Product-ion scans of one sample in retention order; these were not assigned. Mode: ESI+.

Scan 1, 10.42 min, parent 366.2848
```
mz 84.0190 intens 532;
mz 101.0440 intens 745;
mz 123.1330 intens 942;
mz 143.1120 intens 522;
mz 144.9431 intens 452;
mz 184.2250 intens 565;
mz 193.1200 intens 439;
mz 202.1370 intens 1000;
mz 284.7750 intens 825;
mz 285.1440 intens 677
```

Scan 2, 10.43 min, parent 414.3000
```
mz 102.1191 intens 812;
mz 123.1220 intens 1000;
mz 124.1100 intens 390;
mz 133.0580 intens 459;
mz 143.0951 intens 748;
mz 144.9831 intens 528;
mz 184.0350 intens 412;
mz 202.1030 intens 871;
mz 321.2321 intens 377;
mz 334.6781 intens 548
```

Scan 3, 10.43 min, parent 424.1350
```
mz 99.0041 intens 1000;
mz 102.0840 intens 92;
mz 123.0850 intens 226;
mz 143.0211 intens 119;
mz 184.1480 intens 110;
mz 202.1000 intens 399;
mz 324.3221 intens 90;
mz 346.2650 intens 115;
mz 352.2211 intens 120;
mz 384.7101 intens 117
```

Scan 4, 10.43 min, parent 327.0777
```
mz 81.0180 intens 278;
mz 84.0200 intens 207;
mz 98.9880 intens 434;
mz 102.0810 intens 184;
mz 123.0240 intens 409;
mz 145.1010 intens 201;
mz 202.0450 intens 449;
mz 221.0940 intens 878;
mz 225.1120 intens 354;
mz 238.9500 intens 1000
```

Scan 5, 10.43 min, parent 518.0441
```
mz 61.9341 intens 1000;
mz 123.0481 intens 396;
mz 202.0690 intens 445;
mz 224.9900 intens 180;
mz 284.1210 intens 222;
mz 284.7121 intens 237;
mz 285.1390 intens 350;
mz 312.0740 intens 167;
mz 334.7390 intens 171;
mz 500.2980 intens 154
```

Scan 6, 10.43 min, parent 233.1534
```
mz 56.9421 intens 951;
mz 95.0770 intens 509;
mz 107.0831 intens 507;
mz 121.0631 intens 471;
mz 133.0290 intens 523;
mz 159.0120 intens 460;
mz 173.1060 intens 631;
mz 177.0530 intens 474;
mz 187.1601 intens 665;
mz 215.1660 intens 1000
```

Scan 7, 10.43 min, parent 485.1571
```
mz 102.0380 intens 574;
mz 123.1030 intens 345;
mz 140.0841 intens 94;
mz 184.1931 intens 1000;
mz 202.0840 intens 832;
mz 284.2270 intens 368;
mz 285.2180 intens 199;
mz 302.1760 intens 126;
mz 385.0920 intens 332;
mz 468.1360 intens 135
```

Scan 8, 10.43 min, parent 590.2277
```
mz 123.1170 intens 151;
mz 142.1411 intens 1000;
mz 162.8661 intens 169;
mz 166.9480 intens 200;
mz 221.0610 intens 189;
mz 224.9430 intens 308;
mz 239.0440 intens 175;
mz 247.2030 intens 116;
mz 299.0921 intens 183;
mz 450.1600 intens 228
```

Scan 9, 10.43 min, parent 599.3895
```
mz 102.0960 intens 433;
mz 123.0501 intens 225;
mz 166.1250 intens 184;
mz 184.0840 intens 781;
mz 216.1431 intens 597;
mz 285.2790 intens 188;
mz 298.1901 intens 1000;
mz 302.0540 intens 192;
mz 385.2260 intens 471;
mz 499.3200 intens 389
```

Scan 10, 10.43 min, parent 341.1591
```
mz 54.9200 intens 144;
mz 73.0940 intens 529;
mz 80.9880 intens 70;
mz 91.0191 intens 534;
mz 99.0991 intens 1000;
mz 133.1320 intens 159;
mz 165.0330 intens 86;
mz 176.9881 intens 926;
mz 323.2820 intens 50;
mz 324.9710 intens 233
```

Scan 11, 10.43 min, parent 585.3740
```
mz 84.0400 intens 230;
mz 101.9900 intens 935;
mz 123.0960 intens 708;
mz 184.1351 intens 900;
mz 202.1151 intens 1000;
mz 216.0631 intens 748;
mz 284.0230 intens 365;
mz 302.2400 intens 306;
mz 371.2410 intens 702;
mz 385.1050 intens 458
```

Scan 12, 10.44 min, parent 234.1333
```
mz 54.9141 intens 118;
mz 56.9630 intens 156;
mz 83.0390 intens 109;
mz 101.0770 intens 120;
mz 111.0380 intens 601;
mz 129.0110 intens 119;
mz 155.1001 intens 659;
mz 173.0300 intens 1000;
mz 199.0740 intens 150;
mz 216.9921 intens 897
```

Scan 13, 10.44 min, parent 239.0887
```
mz 57.0191 intens 601;
mz 73.0741 intens 359;
mz 89.1210 intens 384;
mz 91.0500 intens 540;
mz 105.0611 intens 544;
mz 123.0311 intens 466;
mz 133.1741 intens 271;
mz 165.0320 intens 264;
mz 179.0450 intens 355;
mz 221.1110 intens 1000
```

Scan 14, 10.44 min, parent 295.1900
```
mz 56.9550 intens 167;
mz 72.9200 intens 218;
mz 86.9961 intens 116;
mz 91.0520 intens 236;
mz 92.0050 intens 128;
mz 224.9821 intens 374;
mz 225.9651 intens 1000;
mz 227.1000 intens 102;
mz 228.0031 intens 137;
mz 278.1901 intens 108
```

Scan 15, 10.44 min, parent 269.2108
```
mz 54.9710 intens 286;
mz 57.0550 intens 104;
mz 69.0420 intens 46;
mz 71.0440 intens 56;
mz 80.9940 intens 51;
mz 83.0620 intens 63;
mz 98.9960 intens 1000;
mz 109.1130 intens 47;
mz 111.1450 intens 47;
mz 251.2050 intens 57
```

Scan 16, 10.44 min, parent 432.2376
```
mz 98.9651 intens 75;
mz 119.0971 intens 1000;
mz 120.0641 intens 220;
mz 123.1350 intens 90;
mz 133.0670 intens 84;
mz 135.0390 intens 385;
mz 136.0110 intens 109;
mz 201.9711 intens 83;
mz 414.0840 intens 132;
mz 414.4370 intens 118
```

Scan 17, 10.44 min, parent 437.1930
```
mz 99.0160 intens 306;
mz 102.0971 intens 420;
mz 123.1531 intens 1000;
mz 143.0480 intens 192;
mz 184.0940 intens 383;
mz 202.1100 intens 847;
mz 214.9851 intens 232;
mz 216.1390 intens 458;
mz 250.1440 intens 289;
mz 265.1320 intens 191
```

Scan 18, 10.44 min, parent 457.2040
```
mz 102.0431 intens 362;
mz 123.0930 intens 1000;
mz 133.0210 intens 159;
mz 136.9731 intens 233;
mz 184.1221 intens 251;
mz 196.9960 intens 146;
mz 202.0891 intens 202;
mz 235.0400 intens 151;
mz 285.1360 intens 214;
mz 325.1850 intens 157
```

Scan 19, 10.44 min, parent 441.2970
```
mz 57.0190 intens 49;
mz 99.0611 intens 1000;
mz 102.0820 intens 73;
mz 123.0860 intens 235;
mz 137.0610 intens 56;
mz 163.0660 intens 52;
mz 184.0760 intens 129;
mz 202.1200 intens 116;
mz 315.2050 intens 58;
mz 352.1580 intens 236
```

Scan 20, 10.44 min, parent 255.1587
```
mz 56.9780 intens 698;
mz 68.9850 intens 274;
mz 97.0700 intens 268;
mz 109.1290 intens 372;
mz 111.0381 intens 257;
mz 136.1250 intens 272;
mz 140.0131 intens 316;
mz 196.0640 intens 1000;
mz 214.1560 intens 335;
mz 238.1190 intens 249
```

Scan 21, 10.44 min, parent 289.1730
```
mz 57.0340 intens 713;
mz 81.0920 intens 575;
mz 99.1081 intens 448;
mz 102.0630 intens 654;
mz 109.0521 intens 609;
mz 119.9571 intens 421;
mz 123.1190 intens 468;
mz 149.0621 intens 439;
mz 167.9430 intens 1000;
mz 202.1460 intens 790
```

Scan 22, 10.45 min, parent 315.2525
```
mz 57.0370 intens 93;
mz 84.0870 intens 59;
mz 85.0360 intens 499;
mz 102.0561 intens 389;
mz 123.0841 intens 177;
mz 159.0070 intens 159;
mz 176.0750 intens 246;
mz 184.1001 intens 93;
mz 216.1131 intens 1000;
mz 257.1570 intens 88
```

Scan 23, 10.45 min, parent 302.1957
```
mz 58.0240 intens 412;
mz 81.0801 intens 534;
mz 95.0880 intens 467;
mz 99.0020 intens 422;
mz 123.1340 intens 1000;
mz 145.0870 intens 369;
mz 201.9020 intens 501;
mz 202.2290 intens 342;
mz 243.0420 intens 432;
mz 257.1440 intens 401
```

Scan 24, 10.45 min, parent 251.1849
```
mz 56.9621 intens 478;
mz 95.1341 intens 321;
mz 97.0221 intens 259;
mz 98.9090 intens 1000;
mz 123.0751 intens 312;
mz 140.9881 intens 518;
mz 151.1300 intens 277;
mz 179.0121 intens 622;
mz 182.0881 intens 326;
mz 197.0921 intens 752
```

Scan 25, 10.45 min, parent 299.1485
```
mz 56.9050 intens 41;
mz 69.0050 intens 32;
mz 117.1200 intens 104;
mz 133.0680 intens 33;
mz 135.0361 intens 48;
mz 162.9880 intens 65;
mz 163.9810 intens 56;
mz 164.9710 intens 173;
mz 195.0120 intens 38;
mz 281.0940 intens 1000
```

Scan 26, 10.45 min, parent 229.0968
```
mz 54.9441 intens 621;
mz 66.9560 intens 298;
mz 68.9960 intens 505;
mz 81.0421 intens 431;
mz 83.1071 intens 468;
mz 95.0540 intens 666;
mz 96.1010 intens 361;
mz 100.0940 intens 816;
mz 108.0431 intens 1000;
mz 109.0750 intens 489
```

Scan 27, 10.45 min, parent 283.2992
```
mz 54.9600 intens 106;
mz 56.9810 intens 52;
mz 69.0051 intens 27;
mz 83.1131 intens 20;
mz 85.0610 intens 25;
mz 88.0721 intens 367;
mz 95.0850 intens 27;
mz 97.0770 intens 23;
mz 142.0760 intens 1000;
mz 265.1270 intens 21
```

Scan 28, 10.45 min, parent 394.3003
```
mz 83.0711 intens 298;
mz 84.0220 intens 248;
mz 85.0120 intens 278;
mz 123.1290 intens 783;
mz 143.0501 intens 394;
mz 202.0730 intens 367;
mz 209.1920 intens 244;
mz 337.1310 intens 259;
mz 338.0810 intens 1000;
mz 376.1980 intens 358
```

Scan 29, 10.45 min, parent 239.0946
```
mz 56.9850 intens 455;
mz 57.9440 intens 231;
mz 73.0350 intens 273;
mz 89.0000 intens 261;
mz 90.8980 intens 260;
mz 92.0570 intens 218;
mz 94.9850 intens 266;
mz 111.0710 intens 353;
mz 130.1001 intens 306;
mz 222.0601 intens 1000
```

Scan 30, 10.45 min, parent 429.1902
```
mz 68.9861 intens 67;
mz 80.9751 intens 43;
mz 99.0441 intens 63;
mz 111.0850 intens 39;
mz 119.1040 intens 555;
mz 129.0741 intens 39;
mz 133.0161 intens 1000;
mz 135.0511 intens 36;
mz 149.0901 intens 49;
mz 358.9740 intens 102
```

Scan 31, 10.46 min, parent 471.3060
```
mz 102.1050 intens 1000;
mz 120.9771 intens 149;
mz 123.0950 intens 387;
mz 133.0370 intens 223;
mz 184.0211 intens 325;
mz 202.0641 intens 144;
mz 331.0871 intens 184;
mz 371.1700 intens 610;
mz 424.3621 intens 128;
mz 453.1411 intens 286
```

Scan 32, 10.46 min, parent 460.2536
```
mz 119.0740 intens 531;
mz 123.1290 intens 702;
mz 148.9400 intens 546;
mz 167.0070 intens 516;
mz 216.1091 intens 1000;
mz 225.1450 intens 543;
mz 226.1170 intens 696;
mz 246.0621 intens 871;
mz 298.9440 intens 480;
mz 299.9570 intens 550
```

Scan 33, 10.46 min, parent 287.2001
```
mz 69.0621 intens 207;
mz 99.0051 intens 258;
mz 111.0250 intens 198;
mz 125.0431 intens 98;
mz 135.1071 intens 168;
mz 136.0640 intens 117;
mz 161.1060 intens 97;
mz 201.0190 intens 542;
mz 202.0231 intens 1000;
mz 269.0260 intens 130
```

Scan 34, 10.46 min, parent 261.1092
```
mz 56.9400 intens 926;
mz 83.0940 intens 756;
mz 145.0441 intens 794;
mz 148.9281 intens 752;
mz 154.8540 intens 774;
mz 159.0570 intens 917;
mz 159.9141 intens 793;
mz 187.1100 intens 833;
mz 201.1871 intens 685;
mz 243.1080 intens 1000
```

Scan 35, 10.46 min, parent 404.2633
```
mz 99.0790 intens 512;
mz 123.0790 intens 525;
mz 202.0550 intens 513;
mz 223.0141 intens 637;
mz 225.1010 intens 837;
mz 227.0220 intens 1000;
mz 241.0661 intens 803;
mz 285.1861 intens 457;
mz 297.0180 intens 700;
mz 315.0660 intens 395
```

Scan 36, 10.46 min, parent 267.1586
```
mz 57.0171 intens 1000;
mz 68.9601 intens 351;
mz 95.0260 intens 339;
mz 99.0320 intens 364;
mz 109.0201 intens 412;
mz 123.1030 intens 477;
mz 133.0211 intens 318;
mz 149.0710 intens 284;
mz 225.1090 intens 306;
mz 249.1301 intens 424
```

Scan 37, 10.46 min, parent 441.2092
```
mz 99.0120 intens 940;
mz 102.0220 intens 117;
mz 119.1160 intens 89;
mz 123.1160 intens 181;
mz 181.1370 intens 111;
mz 184.0760 intens 81;
mz 202.0461 intens 90;
mz 345.7561 intens 81;
mz 352.0920 intens 345;
mz 441.2141 intens 1000
```

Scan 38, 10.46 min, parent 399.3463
```
mz 54.8940 intens 708;
mz 56.9301 intens 1000;
mz 110.9620 intens 907;
mz 123.0211 intens 913;
mz 199.0620 intens 989;
mz 214.0831 intens 705;
mz 220.9380 intens 726;
mz 267.1860 intens 712;
mz 300.1371 intens 673;
mz 352.1820 intens 684
```

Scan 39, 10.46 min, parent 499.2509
```
mz 81.1061 intens 271;
mz 102.0740 intens 557;
mz 123.0640 intens 1000;
mz 183.9980 intens 247;
mz 202.0830 intens 522;
mz 216.1310 intens 606;
mz 284.7190 intens 341;
mz 285.1610 intens 688;
mz 295.2261 intens 215;
mz 298.2641 intens 213
```

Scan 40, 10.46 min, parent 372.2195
```
mz 72.9951 intens 663;
mz 91.0740 intens 716;
mz 100.9900 intens 529;
mz 111.0320 intens 862;
mz 129.0350 intens 1000;
mz 130.0190 intens 404;
mz 147.0011 intens 516;
mz 176.0210 intens 913;
mz 285.0600 intens 469;
mz 286.0511 intens 794
```

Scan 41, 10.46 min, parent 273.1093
```
mz 81.0300 intens 404;
mz 95.0670 intens 368;
mz 123.0920 intens 296;
mz 133.0810 intens 282;
mz 174.9851 intens 263;
mz 186.8610 intens 264;
mz 196.0300 intens 344;
mz 213.0391 intens 330;
mz 215.0010 intens 373;
mz 255.1380 intens 1000
```

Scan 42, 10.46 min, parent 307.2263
```
mz 56.9400 intens 834;
mz 95.0980 intens 716;
mz 120.9970 intens 761;
mz 123.0860 intens 789;
mz 137.0041 intens 670;
mz 149.0790 intens 833;
mz 163.0591 intens 760;
mz 165.0410 intens 835;
mz 247.1540 intens 960;
mz 289.2040 intens 1000
```

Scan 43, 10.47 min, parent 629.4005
```
mz 84.0700 intens 253;
mz 123.1410 intens 1000;
mz 184.1350 intens 379;
mz 201.9750 intens 361;
mz 239.1360 intens 217;
mz 246.0580 intens 594;
mz 328.3741 intens 721;
mz 371.2990 intens 370;
mz 385.2910 intens 632;
mz 529.2240 intens 254
```

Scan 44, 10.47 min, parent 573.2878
```
mz 123.0900 intens 1000;
mz 184.0130 intens 281;
mz 216.0790 intens 346;
mz 284.8070 intens 365;
mz 325.8880 intens 285;
mz 385.0161 intens 399;
mz 391.7341 intens 611;
mz 443.2180 intens 441;
mz 477.8840 intens 496;
mz 555.2590 intens 382
```

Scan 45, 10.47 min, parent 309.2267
```
mz 57.0131 intens 99;
mz 73.0021 intens 209;
mz 91.1110 intens 171;
mz 123.0960 intens 100;
mz 146.9330 intens 87;
mz 221.1111 intens 930;
mz 225.0251 intens 454;
mz 239.0810 intens 1000;
mz 251.1830 intens 59;
mz 293.2500 intens 66
```

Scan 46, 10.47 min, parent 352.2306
```
mz 81.0570 intens 192;
mz 99.0691 intens 1000;
mz 102.0861 intens 142;
mz 123.1240 intens 550;
mz 144.9750 intens 204;
mz 171.1011 intens 165;
mz 202.0201 intens 542;
mz 203.1000 intens 134;
mz 211.8321 intens 204;
mz 212.1640 intens 280
```

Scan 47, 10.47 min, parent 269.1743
```
mz 54.9340 intens 349;
mz 56.9351 intens 186;
mz 69.0390 intens 132;
mz 71.0600 intens 96;
mz 80.9740 intens 103;
mz 85.1090 intens 84;
mz 95.0301 intens 80;
mz 99.0260 intens 1000;
mz 109.1350 intens 91;
mz 251.2200 intens 171
```

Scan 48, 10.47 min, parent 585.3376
```
mz 102.1340 intens 137;
mz 184.1430 intens 159;
mz 201.8610 intens 67;
mz 202.1700 intens 55;
mz 216.0950 intens 129;
mz 284.1550 intens 125;
mz 371.3000 intens 86;
mz 385.2101 intens 94;
mz 485.1780 intens 152;
mz 585.3420 intens 1000
```

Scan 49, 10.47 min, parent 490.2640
```
mz 98.9761 intens 457;
mz 119.0580 intens 1000;
mz 122.8930 intens 199;
mz 133.0090 intens 235;
mz 135.0050 intens 199;
mz 149.0181 intens 197;
mz 419.0691 intens 174;
mz 420.0491 intens 159;
mz 472.2480 intens 165;
mz 473.1681 intens 325
```

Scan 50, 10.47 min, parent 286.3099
```
mz 57.0041 intens 25;
mz 68.9970 intens 36;
mz 84.0861 intens 27;
mz 85.0580 intens 37;
mz 86.0720 intens 26;
mz 112.1131 intens 57;
mz 135.0700 intens 177;
mz 170.9731 intens 41;
mz 173.0661 intens 43;
mz 201.0540 intens 1000
```

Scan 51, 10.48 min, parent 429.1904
```
mz 68.9640 intens 79;
mz 81.0581 intens 116;
mz 98.9800 intens 80;
mz 119.0831 intens 511;
mz 120.0760 intens 292;
mz 123.1081 intens 271;
mz 133.0571 intens 1000;
mz 134.0520 intens 677;
mz 216.1130 intens 929;
mz 360.0150 intens 186
```

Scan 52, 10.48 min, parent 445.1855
```
mz 73.0631 intens 234;
mz 91.0020 intens 277;
mz 133.0740 intens 186;
mz 148.9801 intens 274;
mz 167.0580 intens 202;
mz 185.0871 intens 144;
mz 203.1171 intens 502;
mz 204.0551 intens 295;
mz 340.9950 intens 182;
mz 358.9870 intens 1000
```

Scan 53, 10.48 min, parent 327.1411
```
mz 57.0181 intens 50;
mz 67.0540 intens 51;
mz 98.9230 intens 1000;
mz 123.0830 intens 71;
mz 152.9400 intens 99;
mz 163.0271 intens 55;
mz 174.9700 intens 152;
mz 233.0950 intens 157;
mz 251.0700 intens 102;
mz 309.2851 intens 65
```

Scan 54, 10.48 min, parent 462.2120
```
mz 72.9720 intens 111;
mz 90.9900 intens 115;
mz 133.0020 intens 59;
mz 147.0311 intens 39;
mz 148.9600 intens 104;
mz 167.0190 intens 84;
mz 225.0490 intens 55;
mz 340.9531 intens 182;
mz 359.0050 intens 1000;
mz 429.0870 intens 344
```

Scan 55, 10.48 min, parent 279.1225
```
mz 56.9551 intens 135;
mz 59.0280 intens 30;
mz 81.0950 intens 20;
mz 86.9710 intens 53;
mz 121.1550 intens 20;
mz 123.0691 intens 16;
mz 133.1261 intens 20;
mz 135.1511 intens 13;
mz 149.0851 intens 1000;
mz 219.1420 intens 45
```

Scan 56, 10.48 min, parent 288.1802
```
mz 73.9920 intens 468;
mz 84.0170 intens 246;
mz 84.9670 intens 465;
mz 98.9840 intens 236;
mz 147.0121 intens 1000;
mz 164.9800 intens 792;
mz 169.0990 intens 285;
mz 202.1230 intens 470;
mz 203.0881 intens 594;
mz 271.2820 intens 279
```

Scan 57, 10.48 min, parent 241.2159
```
mz 54.9270 intens 635;
mz 57.0020 intens 967;
mz 69.0090 intens 731;
mz 83.0510 intens 1000;
mz 95.1120 intens 518;
mz 121.1340 intens 527;
mz 123.0681 intens 673;
mz 185.1190 intens 517;
mz 195.0921 intens 480;
mz 223.1090 intens 820
```

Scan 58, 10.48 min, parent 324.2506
```
mz 56.9550 intens 127;
mz 58.9310 intens 289;
mz 81.0090 intens 371;
mz 84.0140 intens 132;
mz 101.0320 intens 133;
mz 115.0940 intens 153;
mz 145.0060 intens 241;
mz 202.1240 intens 431;
mz 250.2090 intens 1000;
mz 306.3680 intens 218
```

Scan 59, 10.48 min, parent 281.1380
```
mz 56.9300 intens 288;
mz 73.0340 intens 345;
mz 91.0090 intens 296;
mz 117.1120 intens 1000;
mz 149.0350 intens 303;
mz 163.0461 intens 504;
mz 164.0500 intens 470;
mz 165.0190 intens 529;
mz 265.0311 intens 406;
mz 266.9210 intens 305
```

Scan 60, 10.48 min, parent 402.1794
```
mz 102.0500 intens 252;
mz 105.1351 intens 364;
mz 119.0650 intens 676;
mz 121.1351 intens 393;
mz 123.0911 intens 1000;
mz 136.8700 intens 264;
mz 193.1551 intens 281;
mz 202.0941 intens 346;
mz 334.9540 intens 219;
mz 383.1800 intens 630
```

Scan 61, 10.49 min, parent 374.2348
```
mz 80.9881 intens 584;
mz 84.0920 intens 314;
mz 123.0930 intens 1000;
mz 143.1100 intens 784;
mz 145.0870 intens 279;
mz 176.1050 intens 372;
mz 184.0331 intens 322;
mz 202.0470 intens 949;
mz 216.1560 intens 342;
mz 356.3080 intens 267
```

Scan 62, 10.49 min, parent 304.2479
```
mz 68.9731 intens 356;
mz 80.9790 intens 89;
mz 85.0870 intens 81;
mz 99.0520 intens 135;
mz 111.1281 intens 1000;
mz 113.0840 intens 609;
mz 123.1010 intens 120;
mz 182.0310 intens 88;
mz 199.1420 intens 75;
mz 215.1411 intens 86
```

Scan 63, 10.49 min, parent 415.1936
```
mz 73.0841 intens 50;
mz 91.0610 intens 39;
mz 119.0950 intens 1000;
mz 123.0620 intens 32;
mz 132.9970 intens 15;
mz 135.1340 intens 20;
mz 137.1371 intens 18;
mz 202.1301 intens 13;
mz 344.8880 intens 113;
mz 397.2100 intens 12
```

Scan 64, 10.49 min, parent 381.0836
```
mz 121.0850 intens 176;
mz 123.0930 intens 363;
mz 165.0120 intens 591;
mz 184.0120 intens 152;
mz 202.1440 intens 328;
mz 217.0130 intens 1000;
mz 233.0700 intens 150;
mz 321.0470 intens 159;
mz 362.8970 intens 165;
mz 363.3190 intens 611
```

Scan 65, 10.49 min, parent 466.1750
```
mz 95.1010 intens 11;
mz 143.1340 intens 12;
mz 184.0561 intens 12;
mz 202.1370 intens 19;
mz 284.9020 intens 11;
mz 337.0360 intens 202;
mz 362.8621 intens 12;
mz 393.1400 intens 1000;
mz 433.1171 intens 11;
mz 449.1350 intens 165
```

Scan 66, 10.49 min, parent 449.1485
```
mz 56.9691 intens 32;
mz 83.0451 intens 30;
mz 119.1240 intens 48;
mz 120.0861 intens 26;
mz 133.0810 intens 35;
mz 135.0231 intens 35;
mz 337.0750 intens 704;
mz 393.0660 intens 1000;
mz 414.1071 intens 36
```

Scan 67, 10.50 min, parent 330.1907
```
mz 57.0450 intens 365;
mz 81.0690 intens 367;
mz 91.0891 intens 1000;
mz 98.9980 intens 591;
mz 114.9810 intens 633;
mz 123.0580 intens 775;
mz 148.9410 intens 487;
mz 249.2201 intens 394;
mz 267.3180 intens 311;
mz 277.0840 intens 298
```

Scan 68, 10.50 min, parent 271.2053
```
mz 54.9590 intens 398;
mz 56.9790 intens 506;
mz 81.0260 intens 350;
mz 88.0730 intens 706;
mz 123.0840 intens 475;
mz 130.1521 intens 616;
mz 142.0741 intens 1000;
mz 169.0000 intens 596;
mz 197.1600 intens 497;
mz 253.1460 intens 672
```

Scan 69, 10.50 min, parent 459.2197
```
mz 72.9850 intens 231;
mz 91.0500 intens 185;
mz 149.0450 intens 624;
mz 167.0460 intens 446;
mz 221.0551 intens 554;
mz 224.9771 intens 1000;
mz 227.0680 intens 164;
mz 238.8810 intens 443;
mz 239.2181 intens 233;
mz 298.9930 intens 855
```

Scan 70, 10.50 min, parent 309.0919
```
mz 58.9600 intens 1000;
mz 123.0010 intens 558;
mz 136.9830 intens 67;
mz 143.1521 intens 58;
mz 145.0400 intens 80;
mz 165.0280 intens 70;
mz 193.1121 intens 59;
mz 212.9530 intens 66;
mz 249.1971 intens 57;
mz 291.1420 intens 106
```

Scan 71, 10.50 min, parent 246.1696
```
mz 54.9351 intens 191;
mz 68.9840 intens 591;
mz 83.0811 intens 141;
mz 84.0390 intens 121;
mz 115.0170 intens 1000;
mz 159.9110 intens 124;
mz 161.9460 intens 466;
mz 218.0230 intens 203;
mz 228.1371 intens 169;
mz 246.1670 intens 820
```

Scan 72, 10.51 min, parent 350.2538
```
mz 99.0530 intens 265;
mz 123.0070 intens 689;
mz 133.0450 intens 601;
mz 143.1050 intens 594;
mz 145.1420 intens 276;
mz 159.0981 intens 241;
mz 171.0681 intens 1000;
mz 184.1740 intens 242;
mz 202.0621 intens 638;
mz 250.2561 intens 485
```

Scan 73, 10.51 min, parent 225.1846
```
mz 54.9011 intens 1000;
mz 56.9911 intens 113;
mz 68.9221 intens 61;
mz 79.0530 intens 116;
mz 81.0640 intens 388;
mz 95.0210 intens 73;
mz 105.0360 intens 556;
mz 147.0380 intens 105;
mz 197.0100 intens 79;
mz 207.2420 intens 59
```

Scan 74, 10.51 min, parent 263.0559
```
mz 123.1040 intens 98;
mz 133.0560 intens 55;
mz 149.1010 intens 61;
mz 163.0470 intens 144;
mz 164.0141 intens 219;
mz 165.0360 intens 184;
mz 203.1821 intens 64;
mz 217.1010 intens 77;
mz 220.9900 intens 1000;
mz 245.2520 intens 75
```

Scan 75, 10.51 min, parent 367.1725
```
mz 56.9540 intens 44;
mz 58.9340 intens 74;
mz 84.0290 intens 36;
mz 84.9421 intens 56;
mz 123.1441 intens 68;
mz 202.0060 intens 57;
mz 203.0350 intens 1000;
mz 226.0250 intens 119;
mz 243.9980 intens 231;
mz 349.1201 intens 62
```

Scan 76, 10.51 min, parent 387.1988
```
mz 72.9641 intens 333;
mz 148.9370 intens 365;
mz 223.0930 intens 391;
mz 225.0950 intens 1000;
mz 227.0011 intens 973;
mz 228.9330 intens 352;
mz 239.1590 intens 416;
mz 241.0701 intens 653;
mz 245.8870 intens 379;
mz 301.1260 intens 424
```

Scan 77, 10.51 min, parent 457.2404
```
mz 102.0521 intens 479;
mz 120.9820 intens 365;
mz 123.0930 intens 1000;
mz 124.1240 intens 235;
mz 133.0320 intens 360;
mz 136.9680 intens 395;
mz 184.0760 intens 299;
mz 193.1390 intens 229;
mz 197.1801 intens 316;
mz 335.1891 intens 245
```

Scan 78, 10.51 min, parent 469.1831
```
mz 123.0830 intens 337;
mz 133.0250 intens 234;
mz 184.1461 intens 189;
mz 202.1681 intens 332;
mz 284.8280 intens 272;
mz 319.0450 intens 259;
mz 423.2110 intens 524;
mz 439.1510 intens 181;
mz 451.1581 intens 724;
mz 452.2640 intens 1000
```

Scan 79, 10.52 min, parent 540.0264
```
mz 123.0370 intens 345;
mz 202.1071 intens 365;
mz 216.1190 intens 359;
mz 222.9761 intens 480;
mz 234.2130 intens 495;
mz 300.0951 intens 368;
mz 300.9290 intens 1000;
mz 302.7090 intens 426;
mz 303.2450 intens 382;
mz 467.3430 intens 460
```

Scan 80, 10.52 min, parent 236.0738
```
mz 56.9411 intens 773;
mz 57.9010 intens 192;
mz 94.9990 intens 354;
mz 104.1100 intens 204;
mz 135.0860 intens 168;
mz 141.0070 intens 414;
mz 179.0300 intens 292;
mz 180.0920 intens 824;
mz 218.1510 intens 160;
mz 219.0690 intens 1000
```

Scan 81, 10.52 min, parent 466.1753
```
mz 123.0790 intens 179;
mz 181.0440 intens 133;
mz 337.1770 intens 61;
mz 338.0710 intens 127;
mz 393.0910 intens 340;
mz 394.0440 intens 1000;
mz 410.9970 intens 215;
mz 411.3830 intens 115;
mz 449.1370 intens 106;
mz 450.1080 intens 201
```

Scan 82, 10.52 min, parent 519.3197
```
mz 102.1270 intens 1000;
mz 123.1541 intens 462;
mz 136.1370 intens 213;
mz 167.1060 intens 163;
mz 298.9171 intens 519;
mz 344.8110 intens 211;
mz 376.1930 intens 237;
mz 419.1951 intens 366;
mz 456.3530 intens 171;
mz 483.3570 intens 464
```

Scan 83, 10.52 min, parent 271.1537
```
mz 85.0850 intens 450;
mz 95.0291 intens 514;
mz 121.0800 intens 493;
mz 123.0511 intens 581;
mz 142.0901 intens 568;
mz 159.0020 intens 490;
mz 168.9901 intens 745;
mz 197.1570 intens 767;
mz 211.1520 intens 471;
mz 253.2150 intens 1000
```

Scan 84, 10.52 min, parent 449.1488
```
mz 98.9510 intens 225;
mz 123.0830 intens 79;
mz 208.9870 intens 81;
mz 284.7430 intens 218;
mz 337.0100 intens 299;
mz 338.0140 intens 619;
mz 355.0370 intens 105;
mz 393.0830 intens 256;
mz 394.0981 intens 1000;
mz 414.3640 intens 108
```

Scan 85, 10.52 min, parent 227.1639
```
mz 54.9030 intens 1000;
mz 57.0230 intens 76;
mz 68.9700 intens 127;
mz 72.9461 intens 189;
mz 81.0400 intens 67;
mz 83.0490 intens 512;
mz 95.1141 intens 110;
mz 109.0771 intens 85;
mz 121.1090 intens 104;
mz 151.0220 intens 63
```

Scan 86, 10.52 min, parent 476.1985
```
mz 84.1050 intens 276;
mz 123.0551 intens 789;
mz 184.2291 intens 332;
mz 202.2101 intens 1000;
mz 240.1010 intens 265;
mz 285.2390 intens 320;
mz 300.9531 intens 278;
mz 312.2650 intens 294;
mz 334.7550 intens 654;
mz 385.1790 intens 270
```

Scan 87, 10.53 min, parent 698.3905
```
mz 102.1140 intens 214;
mz 148.9491 intens 368;
mz 166.9510 intens 340;
mz 221.1320 intens 812;
mz 225.0190 intens 735;
mz 239.0721 intens 1000;
mz 295.1050 intens 543;
mz 299.0040 intens 768;
mz 313.0370 intens 194;
mz 369.1641 intens 533
```

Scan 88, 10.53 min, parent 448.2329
```
mz 82.9451 intens 32;
mz 119.0880 intens 38;
mz 120.0400 intens 30;
mz 133.1481 intens 42;
mz 135.1150 intens 42;
mz 337.0641 intens 736;
mz 392.6761 intens 27;
mz 393.1411 intens 1000;
mz 393.7480 intens 25;
mz 414.0340 intens 37
```

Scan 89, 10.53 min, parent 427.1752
```
mz 56.9861 intens 91;
mz 70.9690 intens 131;
mz 81.0370 intens 35;
mz 97.0960 intens 32;
mz 121.0780 intens 119;
mz 123.1161 intens 34;
mz 133.0590 intens 42;
mz 139.1360 intens 294;
mz 185.0871 intens 268;
mz 203.1040 intens 1000
```

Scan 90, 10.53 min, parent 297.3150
```
mz 54.9270 intens 93;
mz 56.9361 intens 99;
mz 81.0810 intens 94;
mz 91.1090 intens 65;
mz 105.1280 intens 65;
mz 133.0401 intens 1000;
mz 164.9671 intens 217;
mz 224.9711 intens 84;
mz 227.0490 intens 193;
mz 279.2031 intens 75
```

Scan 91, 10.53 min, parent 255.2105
```
mz 56.9720 intens 338;
mz 90.9750 intens 174;
mz 94.9930 intens 196;
mz 109.0770 intens 354;
mz 135.0630 intens 162;
mz 139.0030 intens 262;
mz 149.0670 intens 268;
mz 151.0560 intens 302;
mz 167.0941 intens 191;
mz 195.1461 intens 1000
```

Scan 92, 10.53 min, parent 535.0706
```
mz 61.9821 intens 1000;
mz 188.0440 intens 188;
mz 202.1390 intens 152;
mz 221.0111 intens 165;
mz 225.0440 intens 355;
mz 239.0050 intens 324;
mz 240.9900 intens 238;
mz 517.2400 intens 141;
mz 517.9250 intens 171;
mz 518.3140 intens 197
```

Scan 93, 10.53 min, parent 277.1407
```
mz 56.9581 intens 586;
mz 133.0260 intens 219;
mz 157.0910 intens 407;
mz 160.9960 intens 274;
mz 165.0550 intens 414;
mz 171.1040 intens 199;
mz 203.0630 intens 327;
mz 221.0610 intens 746;
mz 235.1550 intens 1000;
mz 259.1800 intens 206
```

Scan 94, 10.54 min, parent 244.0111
```
mz 69.0881 intens 530;
mz 97.0520 intens 152;
mz 99.0600 intens 117;
mz 102.0281 intens 120;
mz 109.0690 intens 141;
mz 111.0430 intens 192;
mz 112.0240 intens 116;
mz 115.0191 intens 1000;
mz 161.8520 intens 386;
mz 218.0210 intens 167
```

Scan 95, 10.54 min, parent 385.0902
```
mz 99.0640 intens 247;
mz 102.0671 intens 328;
mz 123.1270 intens 266;
mz 148.9640 intens 173;
mz 202.0980 intens 296;
mz 221.1111 intens 395;
mz 225.0970 intens 1000;
mz 238.9540 intens 460;
mz 284.8790 intens 217;
mz 299.0681 intens 233
```

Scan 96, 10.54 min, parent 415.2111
```
mz 80.9980 intens 98;
mz 84.1180 intens 79;
mz 119.1220 intens 1000;
mz 120.0520 intens 649;
mz 123.1310 intens 427;
mz 128.9690 intens 75;
mz 202.0960 intens 464;
mz 216.1790 intens 608;
mz 255.2320 intens 95;
mz 345.8070 intens 168
```

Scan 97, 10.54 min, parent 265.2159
```
mz 56.9480 intens 1000;
mz 59.0390 intens 518;
mz 81.0100 intens 505;
mz 95.1130 intens 660;
mz 123.0871 intens 674;
mz 133.0290 intens 529;
mz 145.0790 intens 558;
mz 148.9790 intens 935;
mz 167.0120 intens 576;
mz 247.1590 intens 700
```

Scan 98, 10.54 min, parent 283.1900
```
mz 54.9670 intens 109;
mz 56.9350 intens 16;
mz 88.1040 intens 375;
mz 142.1021 intens 1000
```

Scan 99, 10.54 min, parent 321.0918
```
mz 68.9561 intens 125;
mz 81.0560 intens 268;
mz 98.9671 intens 1000;
mz 109.0270 intens 150;
mz 121.0330 intens 882;
mz 122.9840 intens 573;
mz 145.0810 intens 127;
mz 201.9660 intens 131;
mz 227.0710 intens 916;
mz 303.2840 intens 291
```

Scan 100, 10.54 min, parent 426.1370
```
mz 84.0391 intens 251;
mz 101.0531 intens 343;
mz 102.1341 intens 245;
mz 123.1210 intens 570;
mz 202.1190 intens 525;
mz 228.9650 intens 1000;
mz 270.9901 intens 670;
mz 348.8550 intens 267;
mz 355.1031 intens 218;
mz 384.7041 intens 326
```

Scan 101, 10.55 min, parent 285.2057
```
mz 54.9381 intens 319;
mz 56.9250 intens 317;
mz 84.1131 intens 1000;
mz 98.9400 intens 598;
mz 142.0510 intens 357;
mz 143.0650 intens 361;
mz 148.9860 intens 337;
mz 159.9250 intens 499;
mz 202.0511 intens 315;
mz 243.0660 intens 554
```

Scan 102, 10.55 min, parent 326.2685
```
mz 56.9670 intens 462;
mz 58.8881 intens 1000;
mz 85.0470 intens 193;
mz 88.0170 intens 147;
mz 88.9921 intens 276;
mz 120.9981 intens 238;
mz 165.0670 intens 145;
mz 183.0470 intens 355;
mz 202.0380 intens 146;
mz 308.2191 intens 176
```

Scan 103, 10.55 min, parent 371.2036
```
mz 71.0261 intens 231;
mz 72.9690 intens 435;
mz 91.0691 intens 381;
mz 101.0270 intens 509;
mz 111.0510 intens 791;
mz 129.0141 intens 1000;
mz 147.0640 intens 450;
mz 149.0360 intens 171;
mz 285.0400 intens 677;
mz 355.0230 intens 265
```

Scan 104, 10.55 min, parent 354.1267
```
mz 58.9550 intens 617;
mz 84.0061 intens 363;
mz 103.1160 intens 435;
mz 123.0500 intens 385;
mz 185.0040 intens 408;
mz 189.0230 intens 323;
mz 190.0951 intens 658;
mz 200.0640 intens 397;
mz 252.9971 intens 1000;
mz 307.1250 intens 343
```

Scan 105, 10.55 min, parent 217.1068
```
mz 77.0021 intens 203;
mz 95.0390 intens 1000;
mz 105.0210 intens 202;
mz 121.1160 intens 52;
mz 141.0141 intens 357;
mz 161.0470 intens 59;
mz 163.0780 intens 61;
mz 164.9780 intens 45;
mz 177.0251 intens 96;
mz 203.1451 intens 39
```

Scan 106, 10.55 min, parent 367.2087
```
mz 56.9800 intens 44;
mz 58.9741 intens 95;
mz 85.0010 intens 59;
mz 123.1200 intens 99;
mz 203.0730 intens 1000;
mz 226.0950 intens 81;
mz 234.9210 intens 44;
mz 244.0630 intens 184;
mz 325.9691 intens 56;
mz 349.1850 intens 72
```

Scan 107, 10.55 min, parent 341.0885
```
mz 55.0201 intens 81;
mz 72.9560 intens 550;
mz 91.0151 intens 705;
mz 98.9790 intens 491;
mz 123.0891 intens 85;
mz 133.1280 intens 241;
mz 164.9840 intens 109;
mz 176.9991 intens 1000;
mz 322.9210 intens 68;
mz 324.9810 intens 188
```

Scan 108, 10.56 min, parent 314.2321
```
mz 54.8970 intens 347;
mz 81.0670 intens 250;
mz 85.0191 intens 203;
mz 91.0940 intens 1000;
mz 92.0441 intens 550;
mz 99.0900 intens 78;
mz 123.0460 intens 50;
mz 149.0170 intens 459;
mz 149.9671 intens 378;
mz 225.0390 intens 518
```

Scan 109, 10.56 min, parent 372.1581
```
mz 73.0451 intens 715;
mz 91.0411 intens 695;
mz 101.0751 intens 406;
mz 111.0100 intens 482;
mz 129.0401 intens 944;
mz 129.9890 intens 408;
mz 176.0690 intens 724;
mz 284.9450 intens 356;
mz 286.0140 intens 1000;
mz 356.1020 intens 526
```

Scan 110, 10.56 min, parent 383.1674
```
mz 84.0790 intens 262;
mz 121.1141 intens 640;
mz 123.0641 intens 1000;
mz 165.0381 intens 482;
mz 203.1830 intens 596;
mz 219.2290 intens 257;
mz 241.9090 intens 271;
mz 267.0410 intens 356;
mz 322.9341 intens 350;
mz 365.1400 intens 325
```

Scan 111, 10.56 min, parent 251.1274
```
mz 56.9961 intens 177;
mz 58.9330 intens 1000;
mz 95.0260 intens 151;
mz 98.9501 intens 366;
mz 109.0641 intens 73;
mz 119.9461 intens 75;
mz 148.9890 intens 350;
mz 153.0331 intens 97;
mz 163.0630 intens 70;
mz 233.1040 intens 85
```

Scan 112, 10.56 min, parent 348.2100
```
mz 81.0190 intens 70;
mz 84.0061 intens 58;
mz 85.0030 intens 51;
mz 98.9520 intens 225;
mz 112.9600 intens 162;
mz 123.1090 intens 70;
mz 145.1050 intens 56;
mz 184.1470 intens 1000;
mz 202.0791 intens 62;
mz 330.0921 intens 65
```

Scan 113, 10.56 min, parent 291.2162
```
mz 56.9061 intens 363;
mz 58.9520 intens 183;
mz 81.0840 intens 227;
mz 95.0271 intens 187;
mz 104.8960 intens 337;
mz 121.0770 intens 1000;
mz 148.9640 intens 177;
mz 165.0711 intens 223;
mz 197.0870 intens 494;
mz 273.1460 intens 183
```

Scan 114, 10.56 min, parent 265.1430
```
mz 57.0131 intens 767;
mz 68.9960 intens 762;
mz 80.9421 intens 632;
mz 83.0720 intens 635;
mz 95.0650 intens 627;
mz 123.0880 intens 727;
mz 144.9531 intens 612;
mz 176.9920 intens 1000;
mz 205.1831 intens 684;
mz 247.1050 intens 975
```

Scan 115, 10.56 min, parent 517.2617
```
mz 123.0601 intens 640;
mz 202.0681 intens 1000;
mz 216.1690 intens 493;
mz 239.0500 intens 214;
mz 284.1480 intens 298;
mz 285.1490 intens 291;
mz 391.7590 intens 247;
mz 426.2411 intens 202;
mz 450.4530 intens 345;
mz 485.2390 intens 323
```

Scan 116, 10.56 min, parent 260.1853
```
mz 54.9541 intens 612;
mz 56.9580 intens 158;
mz 84.9841 intens 120;
mz 98.9740 intens 167;
mz 111.0460 intens 215;
mz 112.1311 intens 410;
mz 113.0910 intens 1000;
mz 116.1110 intens 152;
mz 159.9961 intens 141;
mz 214.1561 intens 140
```

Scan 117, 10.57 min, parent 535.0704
```
mz 91.0410 intens 55;
mz 149.0040 intens 93;
mz 166.9471 intens 127;
mz 223.0271 intens 56;
mz 238.9990 intens 59;
mz 281.0810 intens 136;
mz 298.9040 intens 1000;
mz 344.9190 intens 109;
mz 358.9091 intens 87;
mz 414.9771 intens 284
```

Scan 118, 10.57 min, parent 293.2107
```
mz 56.9330 intens 132;
mz 58.8881 intens 144;
mz 101.0700 intens 1000;
mz 102.0670 intens 299;
mz 123.0740 intens 513;
mz 145.0050 intens 205;
mz 149.0580 intens 160;
mz 193.1891 intens 243;
mz 202.1140 intens 266;
mz 275.1820 intens 213
```

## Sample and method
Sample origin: Homo sapiens
MS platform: Orbitrap Eclipse
Study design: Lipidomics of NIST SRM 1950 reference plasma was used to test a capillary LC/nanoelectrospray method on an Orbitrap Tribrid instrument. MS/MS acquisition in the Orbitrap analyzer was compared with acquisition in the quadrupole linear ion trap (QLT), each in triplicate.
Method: MS/MS in quadrupole linear ion trap
Material: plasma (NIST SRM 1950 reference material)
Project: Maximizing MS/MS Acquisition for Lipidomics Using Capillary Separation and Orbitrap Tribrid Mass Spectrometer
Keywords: lipidomics, nanoLC, tribrid instrument
